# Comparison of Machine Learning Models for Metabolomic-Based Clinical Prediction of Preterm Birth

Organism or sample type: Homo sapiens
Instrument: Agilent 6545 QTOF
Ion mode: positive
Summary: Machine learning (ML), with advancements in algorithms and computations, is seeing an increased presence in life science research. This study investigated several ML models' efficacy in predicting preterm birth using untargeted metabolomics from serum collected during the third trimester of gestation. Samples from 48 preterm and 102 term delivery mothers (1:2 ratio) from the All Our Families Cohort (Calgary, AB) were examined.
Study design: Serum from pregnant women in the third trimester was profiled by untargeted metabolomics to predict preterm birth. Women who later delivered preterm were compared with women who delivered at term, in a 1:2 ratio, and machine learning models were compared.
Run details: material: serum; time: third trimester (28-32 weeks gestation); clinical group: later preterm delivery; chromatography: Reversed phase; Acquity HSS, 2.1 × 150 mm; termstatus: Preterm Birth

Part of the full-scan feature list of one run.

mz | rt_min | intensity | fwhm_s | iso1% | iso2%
136.056 | 5.85 | 1.6e3 | 4 | - | -
225.109 | 5.85 | 1.6e3 | 4 | - | -
212.097 | 5.85 | 1.3e3 | 3 | - | -
405.205 | 5.85 | 1.1e3 | 3 | - | -
343.066 | 5.85 | 1.1e3 | 4 | - | -
229.076 | 5.85 | 9.5e2 | 5 | - | -
291.050 | 5.85 | 7.9e2 | 4 | - | -
321.122 | 5.85 | 7.8e2 | 3 | - | -
297.061 | 5.85 | 7.5e2 | 3 | - | -
482.189 | 5.85 | 3.9e3 | 3 | 15 | -
71.085 | 5.85 | 2.9e3 | 4 | - | -
205.082 | 5.85 | 2.6e3 | 4 | - | -
247.085 | 5.85 | 2.2e3 | 3 | - | -
434.158 | 5.85 | 2.2e3 | 3 | 24 | -
155.038 | 5.85 | 1.4e3 | 3 | - | -
112.990 | 5.85 | 9.7e2 | 5 | - | -
297.171 | 5.85 | 8.7e2 | 3 | - | -
223.048 | 5.85 | 8.5e2 | 3 | - | -
337.093 | 5.85 | 8.0e2 | 4 | - | -
156.050 | 5.85 | 6.3e2 | 5 | - | -
419.194 | 5.85 | 5.9e2 | 3 | - | -
273.109 | 5.86 | 1.5e3 | 3 | - | -
218.087 | 5.86 | 1.1e3 | 3 | - | -
290.044 | 5.86 | 1.1e3 | 4 | - | -
327.142 | 5.86 | 5.7e2 | 6 | - | -
324.135 | 5.86 | 5.6e2 | 2 | - | -
239.088 | 5.86 | 3.0e3 | 11 | - | -
237.109 | 5.86 | 2.8e3 | 4 | 12 | -
161.064 | 5.86 | 1.7e3 | 4 | - | -
219.098 | 5.86 | 1.0e3 | 8 | - | -
295.114 | 5.86 | 1.0e3 | 5 | - | -
86.517 | 5.86 | 7.9e2 | 6 | - | -
156.067 | 5.86 | 7.2e2 | 5 | - | -
403.228 | 5.86 | 6.7e2 | 4 | - | -
209.078 | 5.86 | 6.3e2 | 8 | - | -
375.233 | 5.87 | 2.8e3 | 8 | - | -
351.134 | 5.87 | 1.2e3 | 4 | - | -
203.066 | 5.87 | 1.1e3 | 3 | - | -
582.352 | 5.87 | 5.7e2 | 7 | - | -
283.151 | 5.88 | 9.0e2 | 9 | - | -
329.192 | 5.88 | 1.0e3 | 5 | - | -
581.349 | 5.89 | 2.4e3 | 8 | - | -
244.117 | 5.89 | 6.0e2 | 3 | - | -
211.094 | 5.90 | 1.8e3 | 4 | - | -
179.599 | 5.90 | 1.2e3 | 3 | - | -
129.091 | 5.90 | 7.9e2 | 4 | - | -
125.565 | 5.90 | 6.6e2 | 3 | - | -
125.096 | 5.90 | 6.1e2 | 4 | - | -
222.117 | 5.90 | 5.9e2 | 21 | - | -
259.151 | 5.90 | 5.8e2 | 3 | - | -
240.128 | 5.91 | 9.8e2 | 5 | - | -
105.051 | 5.91 | 2.0e3 | 3 | - | -
363.271 | 5.91 | 1.3e3 | 3 | - | -
214.075 | 5.91 | 1.0e3 | 3 | - | -
305.135 | 5.91 | 7.9e2 | 4 | - | -
465.248 | 5.91 | 6.6e2 | 3 | - | -
156.138 | 5.92 | 2.2e3 | 4 | - | -
84.538 | 5.92 | 7.2e2 | 4 | - | -
255.100 | 5.92 | 5.7e2 | 3 | - | -
355.125 | 5.93 | 2.4e3 | 4 | 22 | -
241.140 | 5.93 | 8.9e2 | 15 | - | -
551.302 | 5.93 | 5.9e2 | 9 | - | -
273.166 | 5.94 | 1.8e3 | 4 | - | -
301.117 | 5.94 | 8.3e2 | 4 | - | -
285.166 | 5.95 | 2.5e3 | 4 | - | -
343.172 | 5.95 | 7.3e2 | 6 | - | -
260.101 | 5.95 | 6.9e2 | 3 | - | -
179.104 | 5.95 | 3.6e3 | 4 | 9 | -
279.156 | 5.96 | 2.3e3 | 12 | - | -
625.375 | 5.96 | 1.5e3 | 8 | 28 | -
251.161 | 5.96 | 1.3e3 | 3 | - | -
149.059 | 5.96 | 7.0e2 | 4 | - | -
152.016 | 5.97 | 2.0e3 | 4 | 15 | -
419.260 | 5.98 | 4.2e3 | 9 | 21 | -
287.182 | 5.98 | 6.3e2 | 5 | - | -
243.156 | 6.00 | 1.6e3 | 7 | - | -
144.138 | 6.00 | 1.2e3 | 3 | - | -
337.124 | 6.00 | 7.0e2 | 4 | - | -
139.111 | 6.00 | 6.5e2 | 4 | - | -
262.141 | 6.00 | 7.2e2 | 3 | - | -
346.195 | 6.01 | 9.1e2 | 8 | - | -
318.130 | 6.01 | 8.3e2 | 4 | - | -
288.216 | 6.01 | 6.2e2 | 3 | - | -
669.400 | 6.02 | 7.1e2 | 7 | 44 | -
283.114 | 6.03 | 9.1e2 | 6 | - | -
295.150 | 6.03 | 1.7e3 | 8 | - | -
217.046 | 6.04 | 9.3e2 | 4 | - | -
239.028 | 6.04 | 9.2e2 | 4 | - | -
271.151 | 6.04 | 2.1e3 | 7 | 17 | -
149.023 | 6.05 | 2.9e3 | 3 | - | -
341.155 | 6.05 | 6.7e2 | 7 | - | -
181.122 | 6.06 | 1.7e3 | 4 | - | -
321.129 | 6.06 | 5.8e2 | 7 | - | -
368.208 | 6.07 | 1.0e3 | 8 | 34 | -
108.051 | 6.07 | 8.5e2 | 3 | - | -
177.148 | 6.07 | 8.5e2 | 4 | - | -
313.160 | 6.08 | 6.6e2 | 4 | - | -
207.099 | 6.09 | 4.1e3 | 4 | 9 | -
261.107 | 6.09 | 1.4e3 | 6 | - | -
387.198 | 6.09 | 5.9e2 | 5 | - | -
229.143 | 6.09 | 4.1e3 | 4 | 11 | -
291.118 | 6.09 | 1.5e3 | 6 | - | -
317.192 | 6.09 | 1.0e3 | 3 | - | -
163.567 | 6.09 | 9.1e2 | 4 | - | -
247.153 | 6.09 | 6.0e2 | 6 | - | -
142.122 | 6.10 | 7.5e2 | 5 | - | -
143.054 | 6.10 | 6.7e2 | 5 | - | -
265.103 | 6.10 | 5.9e2 | 9 | - | -
251.124 | 6.11 | 3.1e3 | 4 | 16 | -
508.315 | 6.11 | 1.0e3 | 9 | - | -
369.150 | 6.11 | 3.1e3 | 6 | - | -
236.125 | 6.11 | 2.1e3 | 3 | - | -
257.117 | 6.11 | 6.3e2 | 3 | - | -
172.133 | 6.12 | 1.7e3 | 3 | - | -
390.221 | 6.12 | 7.5e2 | 7 | 51 | -
245.186 | 6.12 | 6.7e2 | 4 | - | -
319.114 | 6.13 | 7.7e2 | 8 | - | -
287.146 | 6.13 | 6.3e2 | 7 | - | -
255.120 | 6.14 | 3.5e3 | 3 | 12 | -
253.140 | 6.14 | 2.7e3 | 7 | 14 | -
178.086 | 6.14 | 2.3e3 | 3 | - | -
231.060 | 6.14 | 6.2e2 | 5 | - | -
277.104 | 6.15 | 6.0e2 | 6 | - | -
185.116 | 6.16 | 9.2e2 | 5 | - | -
141.554 | 6.16 | 1.0e3 | 4 | - | -
339.176 | 6.16 | 7.1e2 | 8 | - | -
551.338 | 6.18 | 4.2e3 | 8 | - | -
293.135 | 6.18 | 2.1e3 | 4 | - | -
285.095 | 6.18 | 8.1e2 | 4 | - | -
235.130 | 6.19 | 2.0e3 | 11 | - | -
347.159 | 6.19 | 1.7e3 | 4 | 22 | -
125.096 | 6.19 | 1.0e3 | 4 | - | -
412.234 | 6.19 | 6.3e2 | 6 | - | -
211.093 | 6.20 | 1.4e3 | 4 | - | -
552.341 | 6.20 | 8.6e2 | 9 | - | -
233.075 | 6.20 | 6.5e2 | 6 | - | -
477.265 | 6.21 | 6.2e2 | 9 | - | -
209.114 | 6.22 | 1.9e3 | 5 | - | -
318.130 | 6.22 | 1.2e3 | 4 | - | -
325.161 | 6.22 | 6.4e2 | 9 | - | -
361.218 | 6.22 | 6.2e2 | 3 | - | -
253.104 | 6.22 | 5.6e2 | 11 | - | -
233.114 | 6.23 | 4.4e3 | 6 | 12 | -
209.078 | 6.23 | 1.1e3 | 5 | - | -
302.231 | 6.23 | 8.7e2 | 4 | - | -
236.128 | 6.24 | 8.8e2 | 4 | - | -
265.190 | 6.24 | 5.7e2 | 3 | - | -
237.109 | 6.26 | 2.5e3 | 4 | 18 | -
595.364 | 6.27 | 3.0e3 | 8 | 26 | -
305.134 | 6.27 | 1.5e3 | 4 | - | -
521.291 | 6.27 | 7.4e2 | 8 | - | -
231.098 | 6.27 | 1.5e3 | 7 | - | -
180.048 | 6.28 | 1.3e3 | 3 | - | -
281.171 | 6.29 | 6.2e2 | 5 | - | -
355.171 | 6.29 | 7.2e2 | 4 | - | -
205.083 | 6.30 | 1.2e3 | 5 | - | -
303.119 | 6.31 | 3.8e3 | 4 | - | -
639.391 | 6.32 | 2.1e3 | 8 | 30 | -
249.109 | 6.32 | 1.8e3 | 8 | - | -
255.119 | 6.32 | 3.0e3 | 3 | 12 | -
227.127 | 6.32 | 1.4e3 | 6 | - | -
289.101 | 6.32 | 1.2e3 | 5 | - | -
223.093 | 6.33 | 1.7e3 | 6 | - | -
242.175 | 6.33 | 1.5e3 | 3 | - | -
285.166 | 6.33 | 7.0e2 | 4 | - | -
235.130 | 6.34 | 2.2e3 | 7 | - | -
323.145 | 6.34 | 7.4e2 | 14 | - | -
179.104 | 6.34 | 6.8e2 | 8 | - | -
247.093 | 6.34 | 6.6e2 | 6 | - | -
261.109 | 6.34 | 4.3e3 | 4 | 14 | -
341.155 | 6.34 | 1.6e3 | 4 | - | -
326.981 | 6.34 | 9.0e2 | 4 | - | -
281.135 | 6.34 | 8.4e2 | 43 | - | -
239.088 | 6.34 | 6.1e2 | 4 | - | -
353.203 | 6.35 | 1.3e3 | 8 | 48 | -
499.249 | 6.35 | 7.2e2 | 5 | - | -
565.317 | 6.35 | 6.6e2 | 10 | - | -
363.215 | 6.35 | 2.1e3 | 3 | 24 | -
683.416 | 6.36 | 1.1e3 | 9 | 34 | -
252.156 | 6.39 | 1.2e3 | 4 | - | -
222.146 | 6.39 | 2.8e3 | 9 | - | -
375.216 | 6.39 | 1.4e3 | 9 | 40 | -
113.559 | 6.39 | 1.0e3 | 3 | - | -
235.094 | 6.40 | 4.4e3 | 4 | 10 | -
279.155 | 6.40 | 2.5e3 | 18 | - | -
197.115 | 6.41 | 8.6e2 | 4 | - | -
727.442 | 6.41 | 5.8e2 | 8 | - | -
155.037 | 6.43 | 9.6e2 | 4 | - | -
229.038 | 6.43 | 6.4e2 | 4 | - | -
285.129 | 6.43 | 2.2e3 | 3 | - | -
202.082 | 6.43 | 1.1e3 | 3 | - | -
257.033 | 6.43 | 7.3e2 | 3 | - | -
252.123 | 6.44 | 1.1e3 | 3 | - | -
121.088 | 6.44 | 6.4e2 | 3 | - | -
196.064 | 6.44 | 5.7e2 | 3 | - | -
122.096 | 6.44 | 2.0e3 | 5 | - | -
134.096 | 6.45 | 4.0e3 | 4 | 12 | -
315.176 | 6.45 | 3.6e3 | 6 | - | -
389.249 | 6.45 | 3.3e3 | 6 | - | -
243.156 | 6.45 | 1.9e3 | 5 | - | -
